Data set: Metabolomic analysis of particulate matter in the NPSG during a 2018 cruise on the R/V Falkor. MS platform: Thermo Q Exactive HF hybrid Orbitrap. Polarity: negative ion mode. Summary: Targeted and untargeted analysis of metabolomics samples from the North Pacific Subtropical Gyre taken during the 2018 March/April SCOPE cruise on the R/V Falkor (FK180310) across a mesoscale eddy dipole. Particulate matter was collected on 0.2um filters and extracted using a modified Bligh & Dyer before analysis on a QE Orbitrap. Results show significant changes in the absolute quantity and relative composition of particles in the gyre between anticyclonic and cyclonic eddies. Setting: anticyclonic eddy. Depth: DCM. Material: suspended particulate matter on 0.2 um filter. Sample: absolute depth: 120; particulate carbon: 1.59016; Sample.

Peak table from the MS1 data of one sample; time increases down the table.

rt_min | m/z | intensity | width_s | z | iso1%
1.71 | 235.082 | 1.9e5 | 51 | - | -
1.71 | 199.133 | 1.6e5 | 19 | - | -
1.71 | 186.078 | 1.5e5 | 6 | - | -
1.71 | 78.918 | 1.3e5 | 11 | - | -
1.71 | 389.182 | 1.2e5 | 19 | - | -
1.71 | 162.066 | 1.2e5 | 6 | - | -
1.73 | 375.262 | 1.1e5 | 8 | - | -
1.74 | 201.113 | 2.8e5 | 42 | - | -
1.74 | 373.250 | 1.2e5 | 6 | - | -
1.74 | 213.073 | 1.1e5 | 8 | - | -
1.74 | 433.245 | 9.6e4 | 24 | - | -
1.76 | 374.256 | 1.5e5 | 11 | - | -
1.76 | 189.113 | 9.0e4 | 6 | - | -
1.77 | 143.107 | 6.4e5 | 5 | - | -
1.77 | 183.102 | 1.9e5 | 9 | - | -
1.77 | 227.129 | 1.7e5 | 32 | - | -
1.77 | 331.177 | 1.7e5 | 84 | - | -
1.77 | 277.166 | 1.3e5 | 24 | - | -
1.77 | 365.182 | 9.6e4 | 16 | - | -
1.77 | 283.155 | 8.7e4 | 5 | - | -
1.79 | 60.957 | 2.8e5 | 37 | - | -
1.79 | 227.201 | 1.4e5 | 23 | - | -
1.79 | 241.144 | 1.2e5 | 10 | - | -
1.79 | 121.065 | 1.1e5 | 8 | - | -
1.80 | 227.354 | 2.3e5 | 29 | - | -
1.80 | 61.009 | 1.5e5 | 23 | - | -
1.80 | 60.974 | 1.4e5 | 16 | - | -
1.80 | 155.107 | 8.6e4 | 7 | - | -
1.82 | 242.176 | 6.0e5 | 7 | - | -
1.82 | 60.870 | 5.6e5 | 13 | - | -
1.82 | 185.118 | 1.2e5 | 14 | - | -
1.82 | 293.161 | 9.9e4 | 6 | - | -
1.83 | 143.107 | 4.2e5 | 17 | - | -
1.83 | 169.086 | 1.3e5 | 17 | - | -
1.83 | 343.176 | 1.0e5 | 7 | - | -
1.83 | 229.072 | 9.2e4 | 9 | - | -
1.85 | 123.901 | 1.5e5 | 29 | - | -
1.86 | 129.091 | 3.7e5 | 17 | - | -
1.86 | 301.166 | 1.3e5 | 28 | - | -
1.86 | 205.159 | 8.5e4 | 8 | - | -
1.88 | 171.102 | 3.6e5 | 20 | - | -
1.88 | 299.150 | 1.4e5 | 29 | - | -
1.89 | 131.035 | 7.0e5 | 5 | - | -
1.89 | 121.051 | 6.5e5 | 5 | - | -
1.89 | 118.040 | 6.5e5 | 6 | - | -
1.89 | 82.029 | 5.6e5 | 5 | - | -
1.89 | 133.051 | 5.6e5 | 5 | - | -
1.89 | 105.045 | 5.6e5 | 9 | - | -
1.89 | 65.013 | 5.5e5 | 6 | - | -
1.89 | 171.067 | 5.5e5 | 5 | - | -
1.89 | 130.040 | 5.4e5 | 4 | - | -
1.89 | 134.035 | 5.3e5 | 5 | - | -
1.89 | 148.051 | 4.7e5 | 7 | - | -
1.89 | 123.055 | 4.6e5 | 10 | - | -
1.89 | 136.051 | 4.4e5 | 5 | - | -
1.89 | 68.013 | 4.3e5 | 5 | - | -
1.89 | 186.078 | 4.3e5 | 6 | - | -
1.89 | 110.035 | 4.0e5 | 6 | - | -
1.89 | 150.066 | 3.6e5 | 5 | - | -
1.89 | 147.067 | 3.5e5 | 5 | - | -
1.89 | 138.066 | 3.1e5 | 5 | - | -
1.89 | 124.051 | 3.0e5 | 7 | - | -
1.89 | 95.024 | 2.6e5 | 5 | - | -
1.89 | 162.066 | 2.2e5 | 8 | - | -
1.89 | 93.008 | 2.1e5 | 5 | - | -
1.89 | 75.008 | 2.0e5 | 43 | - | -
1.89 | 215.074 | 9.2e4 | 10 | - | -
1.91 | 82.040 | 5.6e5 | 10 | - | -
1.91 | 60.974 | 1.6e5 | 15 | - | -
1.91 | 191.092 | 1.4e5 | 81 | - | -
1.91 | 283.119 | 1.1e5 | 19 | - | -
1.91 | 243.160 | 9.2e4 | 6 | - | -
1.93 | 114.935 | 5.7e5 | 7 | - | -
1.93 | 399.109 | 1.4e5 | 4 | - | -
1.93 | 88.039 | 1.0e5 | 13 | - | -
1.93 | 213.113 | 1.0e5 | 16 | - | -
1.93 | 431.229 | 9.9e4 | 6 | - | -
1.94 | 60.869 | 5.2e5 | 7 | - | -
1.94 | 207.012 | 2.3e5 | 6 | - | -
1.94 | 145.086 | 1.8e5 | 6 | - | -
1.94 | 331.140 | 1.4e5 | 57 | - | -
1.94 | 153.091 | 1.3e5 | 14 | - | -
1.94 | 132.983 | 1.3e5 | 16 | - | -
1.94 | 231.123 | 1.1e5 | 10 | - | -
1.94 | 349.151 | 1.1e5 | 13 | - | -
1.94 | 134.960 | 1.1e5 | 14 | - | -
1.94 | 228.160 | 9.4e4 | 5 | - | -
1.94 | 255.124 | 9.3e4 | 7 | - | -
1.94 | 287.150 | 9.0e4 | 21 | - | -
1.96 | 158.911 | 4.0e5 | 7 | - | -
1.96 | 260.122 | 1.5e5 | 14 | - | -
1.96 | 187.133 | 1.5e5 | 5 | - | -
1.96 | 389.182 | 1.4e5 | 10 | - | -
1.96 | 239.140 | 1.3e5 | 19 | - | -
1.97 | 215.092 | 6.2e5 | 127 | - | -
1.97 | 176.843 | 4.8e5 | 5 | - | -
1.97 | 160.911 | 3.7e5 | 6 | - | -
1.97 | 187.097 | 3.0e5 | 26 | - | -
1.97 | 180.839 | 2.7e5 | 8 | - | -
1.97 | 178.842 | 2.6e5 | 5 | - | -
